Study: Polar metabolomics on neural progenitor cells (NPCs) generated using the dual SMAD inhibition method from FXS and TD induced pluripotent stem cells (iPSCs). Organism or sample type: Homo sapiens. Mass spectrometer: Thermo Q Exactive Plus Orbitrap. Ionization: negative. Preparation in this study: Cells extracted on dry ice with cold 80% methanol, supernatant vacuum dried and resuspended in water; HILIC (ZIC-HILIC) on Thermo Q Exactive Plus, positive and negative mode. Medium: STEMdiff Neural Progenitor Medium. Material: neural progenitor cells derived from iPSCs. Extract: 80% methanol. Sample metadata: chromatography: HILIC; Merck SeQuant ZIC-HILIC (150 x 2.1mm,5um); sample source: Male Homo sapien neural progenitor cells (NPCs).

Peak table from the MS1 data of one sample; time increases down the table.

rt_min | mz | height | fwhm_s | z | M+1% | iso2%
4.60 | 190.081 | 2.7e5 | 6 | - | - | -
4.60 | 145.059 | 2.6e5 | 6 | - | - | -
4.60 | 208.062 | 2.6e5 | 21 | - | - | -
4.60 | 85.028 | 2.4e5 | 71 | - | - | -
4.60 | 134.059 | 2.3e5 | 7 | - | - | -
4.60 | 245.116 | 2.3e5 | 18 | - | - | -
4.60 | 188.065 | 2.2e5 | 17 | - | - | -
4.60 | 254.080 | 2.2e5 | 11 | - | - | -
4.60 | 224.057 | 2.1e5 | 4 | - | - | -
4.60 | 188.046 | 2.1e5 | 11 | - | - | -
4.60 | 145.015 | 2.0e5 | 7 | - | - | -
4.60 | 235.083 | 2.0e5 | 7 | - | - | -
4.60 | 308.127 | 2.0e5 | 11 | - | - | -
4.60 | 232.120 | 2.0e5 | 9 | - | - | -
4.60 | 96.019 | 1.8e5 | 6 | - | - | -
4.60 | 101.034 | 1.8e5 | 31 | - | - | -
4.60 | 262.095 | 1.7e5 | 9 | - | - | -
4.60 | 228.100 | 1.7e5 | 7 | - | - | -
4.60 | 205.109 | 1.6e5 | 9 | - | - | -
4.60 | 279.100 | 1.6e5 | 30 | - | - | -
4.60 | 212.075 | 1.5e5 | 11 | - | - | -
4.60 | 261.111 | 1.4e5 | 16 | - | - | -
4.60 | 286.106 | 1.4e5 | 14 | - | - | -
4.60 | 224.068 | 1.4e5 | 7 | - | - | -
4.60 | 266.080 | 1.3e5 | 14 | - | - | -
4.60 | 225.078 | 1.3e5 | 13 | - | - | -
4.63 | 82.953 | 4.9e5 | 10 | - | - | -
4.63 | 392.069 | 2.4e5 | 21 | 1 | 15 | -
4.63 | 115.002 | 1.8e5 | 11 | - | - | -
4.65 | 148.006 | 2.4e5 | 6 | - | - | -
4.67 | 198.954 | 1.8e5 | 6 | - | - | -
4.70 | 131.053 | 1.5e5 | 6 | - | - | -
4.72 | 129.029 | 3.0e5 | 7 | - | - | -
4.72 | 141.020 | 2.4e5 | 7 | - | - | -
4.72 | 248.115 | 1.7e5 | 7 | - | - | -
4.72 | 143.081 | 1.4e5 | 9 | - | - | -
4.74 | 174.078 | 1.1e6 | 33 | - | - | -
4.74 | 140.045 | 1.0e6 | 18 | - | - | -
4.74 | 113.034 | 1.0e6 | 21 | - | - | -
4.74 | 179.057 | 8.1e5 | 18 | - | - | -
4.74 | 142.040 | 7.8e5 | 48 | - | - | -
4.74 | 151.061 | 7.7e5 | 18 | - | - | -
4.74 | 176.082 | 7.4e5 | 100 | - | - | -
4.74 | 203.057 | 7.4e5 | 78 | - | - | -
4.74 | 182.046 | 5.0e5 | 18 | - | - | -
4.74 | 187.073 | 4.8e5 | 18 | - | - | -
4.74 | 215.093 | 4.6e5 | 75 | - | - | -
4.74 | 106.048 | 4.2e5 | 51 | - | - | -
4.74 | 219.088 | 4.2e5 | 18 | - | - | -
4.74 | 187.081 | 4.0e5 | 31 | - | - | -
4.74 | 180.041 | 3.7e5 | 18 | - | - | -
4.74 | 182.056 | 3.5e5 | 18 | - | - | -
4.74 | 197.057 | 3.4e5 | 18 | - | - | -
4.74 | 72.008 | 3.2e5 | 57 | - | - | -
4.74 | 134.054 | 3.1e5 | 20 | - | - | -
4.74 | 204.052 | 3.0e5 | 13 | - | - | -
4.74 | 207.052 | 3.0e5 | 27 | - | - | -
4.74 | 189.089 | 2.7e5 | 20 | - | - | -
4.74 | 93.019 | 2.5e5 | 11 | - | - | -
4.74 | 190.081 | 2.4e5 | 27 | - | - | -
4.74 | 153.041 | 2.4e5 | 9 | - | - | -
4.74 | 192.041 | 2.3e5 | 18 | - | - | -
4.74 | 167.045 | 2.2e5 | 30 | - | - | -
4.74 | 129.045 | 2.2e5 | 9 | - | - | -
4.74 | 199.081 | 2.2e5 | 20 | - | - | -
4.74 | 170.071 | 2.2e5 | 16 | - | - | -
4.74 | 202.109 | 2.2e5 | 14 | - | - | -
4.74 | 108.027 | 2.1e5 | 7 | - | - | -
4.74 | 148.087 | 1.9e5 | 9 | - | - | -
4.74 | 144.065 | 1.9e5 | 14 | - | - | -
4.74 | 96.032 | 1.9e5 | 9 | - | - | -
4.74 | 171.102 | 1.8e5 | 6 | - | - | -
4.74 | 223.083 | 1.8e5 | 7 | - | - | -
4.74 | 203.076 | 1.7e5 | 11 | - | - | -
4.74 | 217.109 | 1.7e5 | 21 | - | - | -
4.74 | 214.092 | 1.7e5 | 9 | - | - | -
4.74 | 192.052 | 1.6e5 | 7 | - | - | -
4.74 | 165.066 | 1.5e5 | 6 | - | - | -
4.74 | 174.049 | 1.3e5 | 7 | - | - | -
4.80 | 351.133 | 4.8e5 | 13 | 1 | 20 | -
4.82 | 94.989 | 2.5e5 | 11 | - | - | -
4.82 | 178.017 | 2.4e5 | 14 | - | - | -
4.82 | 147.044 | 2.3e5 | 13 | - | - | -
4.84 | 155.035 | 9.6e5 | 18 | - | - | -
4.84 | 124.014 | 6.6e5 | 11 | - | - | -
4.84 | 100.003 | 4.7e5 | 13 | - | - | -
4.84 | 106.043 | 3.5e5 | 13 | - | - | -
4.84 | 127.014 | 2.9e5 | 13 | - | - | -
4.84 | 338.037 | 2.8e5 | 13 | - | - | -
4.84 | 175.025 | 2.4e5 | 20 | - | - | -
4.84 | 145.059 | 2.4e5 | 9 | - | - | -
4.84 | 122.054 | 2.3e5 | 11 | - | - | -
4.84 | 151.025 | 2.2e5 | 10 | - | - | -
4.84 | 112.998 | 2.1e5 | 10 | - | - | -
4.84 | 205.109 | 1.9e5 | 16 | - | - | -
4.84 | 122.043 | 1.8e5 | 9 | - | - | -
4.84 | 260.115 | 1.8e5 | 10 | - | - | -
4.84 | 226.092 | 1.7e5 | 18 | - | - | -
4.84 | 310.106 | 1.6e5 | 4 | - | - | -
4.84 | 126.055 | 1.6e5 | 9 | - | - | -
4.84 | 147.075 | 1.5e5 | 7 | - | - | -
4.84 | 144.043 | 1.4e5 | 6 | - | - | -
4.84 | 242.079 | 1.3e5 | 4 | - | - | -
4.86 | 198.954 | 2.1e5 | 26 | - | - | -
4.89 | 112.984 | 2.1e5 | 47 | - | - | -
4.91 | 166.025 | 2.5e5 | 47 | - | - | -
4.91 | 129.029 | 2.2e5 | 6 | - | - | -
4.91 | 134.059 | 1.6e5 | 7 | - | - | -
4.93 | 241.084 | 7.1e5 | 13 | 1 | 13 | -
4.93 | 217.073 | 5.3e5 | 78 | - | - | -
4.93 | 141.029 | 4.7e5 | 100 | - | - | -
4.93 | 201.041 | 3.3e5 | 17 | - | - | -
4.93 | 195.052 | 2.8e5 | 20 | - | - | -
4.93 | 215.105 | 2.8e5 | 30 | - | - | -
4.93 | 160.087 | 2.7e5 | 31 | - | - | -
4.93 | 245.079 | 2.6e5 | 6 | - | - | -
4.93 | 273.111 | 2.3e5 | 7 | - | - | -
4.93 | 209.067 | 2.3e5 | 20 | - | - | -
4.93 | 186.066 | 2.3e5 | 20 | - | - | -
4.93 | 154.025 | 2.2e5 | 16 | - | - | -
4.93 | 229.073 | 2.1e5 | 31 | - | - | -
4.93 | 171.030 | 2.1e5 | 16 | - | - | -
4.93 | 181.072 | 2.1e5 | 6 | - | - | -
4.93 | 198.041 | 2.0e5 | 9 | - | - | -
4.93 | 185.057 | 1.7e5 | 10 | - | - | -
4.93 | 283.131 | 1.7e5 | 13 | - | - | -
4.93 | 142.061 | 1.7e5 | 6 | - | - | -
4.93 | 228.932 | 1.7e5 | 27 | - | - | -
4.93 | 143.081 | 1.6e5 | 9 | - | - | -
4.93 | 192.052 | 1.5e5 | 7 | - | - | -
4.93 | 284.090 | 1.5e5 | 4 | - | - | -
4.93 | 174.049 | 1.3e5 | 6 | - | - | -
4.93 | 133.014 | 1.3e5 | 6 | - | - | -
4.96 | 178.081 | 1.9e5 | 20 | - | - | -
4.98 | 103.998 | 1.6e5 | 11 | - | - | -
4.98 | 143.070 | 1.5e5 | 6 | - | - | -
5.01 | 91.039 | 3.2e5 | 20 | - | - | -
5.01 | 170.996 | 3.0e5 | 46 | - | - | -
5.01 | 334.027 | 1.6e5 | 11 | - | - | -
5.03 | 116.034 | 8.3e5 | 24 | - | - | -
5.03 | 154.946 | 3.2e5 | 36 | - | - | -
5.03 | 124.047 | 1.9e5 | 23 | - | - | -
5.05 | 100.984 | 4.1e5 | 198 | - | - | -
5.05 | 161.064 | 3.2e5 | 14 | - | - | -
5.05 | 182.043 | 1.5e5 | 9 | - | - | -
5.08 | 122.966 | 2.0e5 | 23 | - | - | -
5.08 | 90.970 | 1.5e5 | 21 | - | - | -
5.10 | 109.003 | 5.2e5 | 4 | - | - | -
5.10 | 85.003 | 4.2e5 | 4 | - | - | -
5.10 | 83.032 | 3.1e5 | 7 | - | - | -
5.10 | 112.003 | 3.0e5 | 6 | - | - | -
5.10 | 269.979 | 2.6e5 | 14 | - | - | -
5.10 | 123.038 | 2.5e5 | 4 | - | - | -
5.10 | 153.041 | 2.0e5 | 6 | - | - | -
5.10 | 101.034 | 2.0e5 | 10 | - | - | -
5.10 | 109.051 | 1.9e5 | 6 | - | - | -
5.10 | 112.998 | 1.9e5 | 11 | - | - | -
5.10 | 166.025 | 1.9e5 | 6 | - | - | -
5.10 | 125.054 | 1.8e5 | 6 | - | - | -
5.10 | 176.093 | 1.8e5 | 6 | - | - | -
5.10 | 82.048 | 1.8e5 | 10 | - | - | -
5.10 | 366.964 | 1.7e5 | 15 | - | - | -
5.10 | 217.109 | 1.6e5 | 11 | - | - | -
5.10 | 169.061 | 1.5e5 | 6 | - | - | -
5.10 | 215.104 | 1.4e5 | 9 | - | - | -
5.10 | 222.063 | 1.2e5 | 4 | - | - | -
5.12 | 89.014 | 6.9e5 | 6 | - | - | -
5.12 | 89.031 | 6.7e5 | 6 | - | - | -
5.12 | 88.996 | 5.2e5 | 9 | - | - | -
5.12 | 71.012 | 4.0e5 | 21 | - | - | -
5.12 | 162.022 | 1.7e5 | 7 | - | - | -
5.12 | 221.012 | 1.5e5 | 11 | - | - | -
5.12 | 182.963 | 1.3e5 | 9 | - | - | -
5.12 | 198.041 | 1.3e5 | 11 | - | - | -
5.15 | 287.990 | 2.7e5 | 13 | - | - | -
5.15 | 258.079 | 2.6e5 | 10 | - | - | -
5.15 | 191.019 | 2.2e5 | 38 | - | - | -
5.15 | 89.433 | 2.2e5 | 11 | - | - | -
5.15 | 88.616 | 2.0e5 | 11 | - | - | -
5.15 | 270.976 | 9.4e5 | 14 | - | - | -
5.17 | 288.986 | 8.9e5 | 14 | - | - | -
5.17 | 199.037 | 2.4e5 | 17 | - | - | -
5.17 | 80.010 | 1.3e5 | 17 | - | - | -
5.20 | 172.957 | 1.0e6 | 37 | - | - | -
5.20 | 117.019 | 9.5e5 | 10 | - | - | -
5.20 | 76.003 | 8.1e5 | 9 | - | - | -
5.20 | 115.020 | 3.8e5 | 14 | - | - | -
5.20 | 106.036 | 3.2e5 | 17 | - | - | -
5.20 | 107.049 | 3.1e5 | 106 | - | - | -
5.20 | 156.041 | 2.6e5 | 6 | - | - | -
5.20 | 132.029 | 2.6e5 | 6 | - | - | -
5.20 | 199.081 | 2.3e5 | 26 | - | - | -
5.20 | 126.066 | 1.9e5 | 10 | - | - | -
5.20 | 154.025 | 1.7e5 | 6 | - | - | -
5.20 | 151.025 | 1.5e5 | 9 | - | - | -
5.22 | 162.959 | 3.3e5 | 41 | - | - | -
5.22 | 192.997 | 2.9e5 | 16 | - | - | -
5.22 | 102.055 | 2.8e5 | 34 | - | - | -
5.22 | 96.968 | 2.5e5 | 61 | - | - | -
5.22 | 298.914 | 2.0e5 | 39 | - | - | -
5.22 | 232.925 | 1.5e5 | 33 | - | - | -
5.22 | 299.126 | 1.3e5 | 10 | - | - | -
5.24 | 103.039 | 4.4e5 | 20 | - | - | -
5.24 | 100.998 | 3.8e5 | 9 | - | - | -
5.24 | 336.899 | 1.7e5 | 37 | 1 | 17 | 12
5.25 | 283.164 | 2.0e5 | 9 | 1 | 13 | -
5.27 | 258.921 | 3.8e5 | 34 | - | - | -
5.27 | 207.052 | 2.7e5 | 18 | - | - | -
5.27 | 169.097 | 2.5e5 | 61 | - | - | -
5.27 | 163.050 | 1.7e5 | 16 | - | - | -
5.27 | 212.075 | 1.7e5 | 13 | - | - | -
5.27 | 297.111 | 1.3e5 | 31 | - | - | -
5.29 | 235.953 | 2.9e5 | 6 | - | - | -
5.29 | 198.954 | 2.0e5 | 7 | - | - | -
5.32 | 146.965 | 6.0e5 | 7 | - | - | -
5.32 | 164.057 | 2.9e5 | 24 | - | - | -
5.32 | 174.030 | 2.4e5 | 18 | - | - | -
5.32 | 120.032 | 2.0e5 | 18 | - | - | -
5.32 | 91.021 | 1.9e5 | 9 | - | - | -
5.32 | 219.052 | 1.5e5 | 10 | - | - | -
5.32 | 103.998 | 1.4e5 | 9 | - | - | -
5.32 | 312.122 | 1.3e5 | 64 | - | - | -
5.32 | 313.931 | 1.3e5 | 10 | - | - | -
5.34 | 197.057 | 2.5e5 | 30 | - | - | -
5.34 | 112.003 | 2.1e5 | 17 | - | - | -
5.34 | 281.051 | 1.7e5 | 6 | - | - | -
5.36 | 115.014 | 7.6e5 | 18 | - | - | -
5.36 | 76.987 | 6.0e5 | 10 | - | - | -
5.36 | 322.069 | 5.9e5 | 4 | - | - | -
5.36 | 109.003 | 3.7e5 | 18 | - | - | -
5.36 | 85.003 | 3.3e5 | 16 | - | - | -
5.36 | 121.003 | 3.1e5 | 24 | - | - | -
5.36 | 106.043 | 3.0e5 | 10 | - | - | -
5.36 | 157.086 | 1.8e5 | 7 | - | - | -
5.36 | 195.052 | 1.8e5 | 8 | - | - | -
5.36 | 166.025 | 1.7e5 | 11 | - | - | -
5.36 | 152.001 | 1.4e5 | 7 | - | - | -
5.37 | 456.154 | 1.8e5 | 4 | - | - | -
5.37 | 489.034 | 1.3e5 | 7 | - | - | -
5.39 | 117.019 | 9.6e5 | 10 | - | - | -
5.39 | 89.013 | 8.0e5 | 20 | - | - | -
5.39 | 169.051 | 7.1e5 | 23 | - | - | -
5.39 | 142.040 | 6.4e5 | 23 | - | - | -
5.39 | 154.061 | 6.0e5 | 23 | - | - | -
5.39 | 110.071 | 4.6e5 | 17 | - | - | -
5.39 | 182.046 | 4.5e5 | 24 | - | - | -
5.39 | 139.061 | 3.2e5 | 8 | - | - | -
5.39 | 187.098 | 3.1e5 | 23 | - | - | -
5.39 | 151.070 | 2.8e5 | 18 | - | - | -
5.39 | 189.089 | 2.6e5 | 18 | - | - | -
5.39 | 194.056 | 2.5e5 | 23 | - | - | -
5.39 | 107.060 | 2.5e5 | 20 | - | - | -
5.39 | 188.082 | 2.5e5 | 20 | - | - | -
5.39 | 171.030 | 2.4e5 | 30 | - | - | -
5.39 | 122.024 | 2.3e5 | 27 | - | - | -
5.39 | 181.072 | 2.2e5 | 14 | - | - | -
5.39 | 280.079 | 2.0e5 | 6 | - | - | -
5.39 | 176.093 | 1.9e5 | 11 | - | - | -
5.39 | 156.040 | 1.9e5 | 13 | - | - | -
5.39 | 174.086 | 1.9e5 | 14 | - | - | -
5.39 | 153.041 | 1.8e5 | 7 | - | - | -
5.39 | 101.034 | 1.8e5 | 11 | - | - | -
5.39 | 178.081 | 1.7e5 | 13 | - | - | -
5.39 | 147.075 | 1.7e5 | 13 | - | - | -
5.39 | 217.109 | 1.6e5 | 8 | - | - | -
5.39 | 270.100 | 1.6e5 | 6 | - | - | -
5.39 | 103.029 | 1.5e5 | 10 | - | - | -
5.39 | 411.057 | 6.5e5 | 6 | 1 | 19 | 8
5.39 | 299.066 | 2.3e5 | 7 | - | - | -
5.39 | 519.155 | 1.5e5 | 6 | - | - | -
5.41 | 220.084 | 3.1e5 | 9 | - | - | -
5.41 | 215.068 | 2.7e5 | 14 | - | - | -
5.41 | 176.065 | 2.6e5 | 21 | - | - | -
5.41 | 199.098 | 2.1e5 | 16 | - | - | -
5.41 | 215.104 | 2.0e5 | 7 | - | - | -
5.41 | 190.081 | 2.0e5 | 10 | - | - | -
5.41 | 112.984 | 1.9e5 | 16 | - | - | -
5.41 | 160.087 | 1.7e5 | 9 | - | - | -
5.41 | 437.053 | 1.6e5 | 7 | - | - | -
5.41 | 208.062 | 1.5e5 | 7 | - | - | -
5.41 | 126.055 | 1.3e5 | 6 | - | - | -
5.43 | 419.043 | 3.0e5 | 8 | 1 | 22 | -
5.43 | 297.122 | 1.3e5 | 4 | - | - | -
5.46 | 171.138 | 3.2e5 | 104 | - | - | -
5.46 | 124.047 | 1.6e5 | 13 | - | - | -
5.50 | 237.053 | 4.0e5 | 4 | - | - | -
5.50 | 227.094 | 1.8e5 | 18 | - | - | -
5.50 | 228.052 | 1.5e5 | 10 | - | - | -
5.50 | 233.104 | 1.5e5 | 6 | - | - | -
5.50 | 272.115 | 1.4e5 | 10 | - | - | -
5.50 | 223.083 | 1.4e5 | 4 | - | - | -
5.50 | 225.053 | 1.2e5 | 4 | - | - | -
5.51 | 237.139 | 1.7e5 | 8 | - | - | -
5.53 | 130.050 | 2.0e5 | 8 | - | - | -
5.53 | 94.037 | 1.6e5 | 21 | - | - | -
5.53 | 414.155 | 1.7e5 | 15 | - | - | -
5.53 | 678.307 | 1.3e5 | 13 | - | - | -
5.53 | 241.091 | 1.3e5 | 7 | - | - | -
5.53 | 411.127 | 1.3e5 | 11 | - | - | -
5.55 | 237.208 | 6.3e5 | 16 | - | - | -
5.55 | 79.954 | 3.8e5 | 23 | - | - | -
5.55 | 292.095 | 1.2e5 | 6 | - | - | -
5.55 | 473.175 | 3.7e5 | 11 | - | - | -
5.55 | 235.328 | 3.6e5 | 8 | - | - | -
5.55 | 436.178 | 2.0e5 | 13 | - | - | -
5.55 | 267.065 | 1.8e5 | 13 | - | - | -
5.57 | 299.092 | 4.6e5 | 11 | - | - | -
5.57 | 238.874 | 3.3e5 | 8 | - | - | -
5.57 | 277.071 | 1.7e5 | 25 | - | - | -
5.58 | 362.150 | 1.5e5 | 17 | - | - | -
5.58 | 390.145 | 1.3e5 | 15 | - | - | -
5.60 | 223.073 | 4.5e5 | 3 | - | - | -
5.60 | 269.116 | 4.1e5 | 4 | - | - | -
5.60 | 258.099 | 2.8e5 | 11 | - | - | -
5.60 | 231.088 | 2.4e5 | 9 | - | - | -
5.60 | 242.068 | 2.1e5 | 10 | - | - | -
5.60 | 280.096 | 1.7e5 | 13 | - | - | -
5.60 | 252.089 | 1.7e5 | 6 | - | - | -
5.60 | 291.111 | 1.3e5 | 6 | - | - | -
5.60 | 225.089 | 1.0e6 | 3 | - | - | -
5.60 | 253.086 | 7.0e5 | 11 | - | - | -
5.60 | 241.084 | 6.9e5 | 3 | - | - | -
5.60 | 229.084 | 6.6e5 | 3 | - | - | -
5.60 | 243.099 | 6.5e5 | 4 | - | - | -
5.60 | 230.104 | 5.9e5 | 4 | - | - | -
5.60 | 232.084 | 4.8e5 | 4 | - | - | -
5.60 | 252.100 | 4.6e5 | 4 | - | - | -
5.60 | 251.105 | 4.3e5 | 7 | - | - | -
5.60 | 251.070 | 4.3e5 | 10 | - | - | -
5.60 | 240.099 | 4.0e5 | 17 | - | - | -
5.60 | 282.111 | 3.8e5 | 4 | - | - | -
5.60 | 257.115 | 3.8e5 | 6 | - | - | -
5.60 | 244.083 | 3.8e5 | 3 | - | - | -
5.60 | 269.081 | 3.5e5 | 11 | - | - | -
5.60 | 249.089 | 3.4e5 | 3 | - | - | -
5.60 | 271.095 | 3.4e5 | 9 | - | - | -
5.60 | 266.116 | 3.0e5 | 4 | - | - | -
5.60 | 268.095 | 2.9e5 | 10 | - | - | -
5.60 | 226.084 | 2.8e5 | 6 | - | - | -
5.60 | 270.111 | 2.7e5 | 6 | - | - | -
5.60 | 294.111 | 2.6e5 | 5 | - | - | -
5.60 | 254.105 | 2.6e5 | 11 | - | - | -
5.60 | 257.079 | 2.5e5 | 3 | - | - | -
5.60 | 253.121 | 2.4e5 | 6 | - | - | -
5.60 | 273.110 | 2.3e5 | 4 | - | - | -
5.60 | 256.084 | 2.3e5 | 10 | - | - | -
5.60 | 245.079 | 2.2e5 | 10 | - | - | -
5.60 | 276.101 | 2.1e5 | 13 | - | - | -
5.60 | 397.166 | 2.1e5 | 7 | - | - | -
5.60 | 475.225 | 2.0e5 | 15 | - | - | -
5.60 | 281.116 | 1.9e5 | 5 | - | - | -
5.60 | 221.068 | 1.9e5 | 5 | - | - | -
5.60 | 406.140 | 1.9e5 | 13 | - | - | -
5.60 | 250.085 | 1.8e5 | 20 | - | - | -
5.60 | 283.095 | 1.8e5 | 14 | - | - | -
5.60 | 491.185 | 1.7e5 | 14 | - | - | -
5.60 | 401.161 | 1.7e5 | 13 | - | - | -
5.60 | 298.106 | 1.7e5 | 11 | - | - | -
5.60 | 474.178 | 1.5e5 | 14 | - | - | -
5.60 | 256.120 | 1.5e5 | 6 | - | - | -
5.60 | 228.100 | 1.2e5 | 6 | - | - | -
5.62 | 237.107 | 9.8e5 | 14 | - | - | -
5.62 | 237.064 | 5.4e5 | 10 | - | - | -
5.62 | 237.129 | 5.1e5 | 11 | - | - | -
5.62 | 193.065 | 2.8e5 | 15 | - | - | -
5.62 | 238.878 | 2.4e5 | 10 | - | - | -
5.62 | 235.324 | 2.4e5 | 11 | - | - | -
5.62 | 199.098 | 2.0e5 | 25 | - | - | -
5.62 | 97.106 | 1.7e5 | 13 | - | - | -
5.62 | 171.102 | 1.7e5 | 11 | - | - | -
5.64 | 164.071 | 2.2e5 | 24 | - | - | -
5.64 | 122.024 | 1.8e5 | 8 | - | - | -
5.64 | 92.013 | 1.7e5 | 6 | - | - | -
5.64 | 249.149 | 1.6e5 | 17 | - | - | -
5.64 | 140.985 | 1.3e5 | 7 | - | - | -
5.64 | 101.034 | 1.3e5 | 10 | - | - | -
5.67 | 237.068 | 4.5e5 | 13 | - | - | -
5.67 | 84.019 | 3.0e5 | 11 | - | - | -
5.67 | 85.039 | 2.6e5 | 10 | - | - | -
5.67 | 134.046 | 2.4e5 | 10 | - | - | -
5.67 | 99.007 | 1.6e5 | 6 | - | - | -
5.67 | 475.155 | 1.8e5 | 6 | - | - | -
5.69 | 212.075 | 2.2e5 | 11 | - | - | -
5.70 | 513.146 | 3.3e5 | 32 | 1 | 28 | -
5.71 | 199.081 | 1.6e5 | 11 | - | - | -
5.71 | 82.048 | 1.5e5 | 8 | - | - | -
5.71 | 192.041 | 1.3e5 | 7 | - | - | -
5.74 | 148.043 | 8.7e5 | 14 | - | - | -
5.74 | 189.003 | 4.3e5 | 24 | - | - | -
5.74 | 411.108 | 4.2e5 | 11 | - | - | -
5.74 | 335.068 | 2.2e5 | 16 | - | - | -
5.76 | 428.106 | 2.3e5 | 24 | - | - | -
5.76 | 127.014 | 1.7e5 | 11 | - | - | -
5.76 | 428.134 | 1.6e5 | 13 | - | - | -
5.76 | 143.070 | 1.5e5 | 8 | - | - | -
5.76 | 129.030 | 1.4e5 | 8 | - | - | -
5.79 | 425.172 | 4.4e5 | 10 | 1 | 16 | -
5.79 | 448.180 | 3.0e5 | 16 | - | - | -
5.79 | 106.043 | 2.4e5 | 6 | - | - | -
5.79 | 757.253 | 2.1e5 | 8 | - | - | -
